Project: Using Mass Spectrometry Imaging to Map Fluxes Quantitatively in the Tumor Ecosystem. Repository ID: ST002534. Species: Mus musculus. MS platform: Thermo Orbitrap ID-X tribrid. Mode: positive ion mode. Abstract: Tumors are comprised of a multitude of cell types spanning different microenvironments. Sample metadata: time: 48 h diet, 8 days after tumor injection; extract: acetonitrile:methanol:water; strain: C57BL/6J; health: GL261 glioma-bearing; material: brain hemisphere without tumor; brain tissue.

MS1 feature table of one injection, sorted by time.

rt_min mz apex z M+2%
13.97 190.107 7.1e3 - -
13.97 454.829 6.4e3 - -
13.97 75.100 3.4e3 - -
13.97 151.061 3.4e3 - -
13.97 314.886 3.2e3 - -
13.97 105.045 3.2e3 - -
13.97 764.800 3.1e3 - -
13.97 634.764 2.8e3 - -
13.97 476.811 2.7e3 - -
13.97 590.813 2.5e3 - -
13.97 69.033 2.1e3 - -
13.97 139.087 1.9e3 - -
14.00 158.154 7.2e3 - -
14.00 123.040 6.7e3 - -
14.00 456.837 5.8e3 - -
14.00 202.924 5.1e3 - -
14.00 152.082 3.4e3 - -
14.00 155.070 2.8e3 - -
14.00 434.846 2.5e3 - -
14.00 612.796 2.4e3 - -
14.00 478.819 2.4e3 - -
14.03 141.051 1.0e4 - -
14.03 112.051 9.9e3 - -
14.03 86.060 6.2e3 - -
14.03 100.024 4.9e3 - -
14.03 120.024 4.7e3 - -
14.03 199.987 4.0e3 - -
14.03 116.143 3.7e3 - -
14.03 118.086 3.6e3 - -
14.03 213.095 3.4e3 - -
14.03 147.113 3.3e3 - -
14.03 125.107 3.1e3 - -
14.03 634.778 2.2e3 - -
14.03 160.097 2.0e3 - -
14.03 294.154 1.8e3 - -
14.07 128.954 8.1e3 - -
14.07 159.061 5.3e3 - -
14.07 86.096 3.5e3 - -
14.07 462.844 2.2e3 - -
14.10 277.972 7.3e3 - -
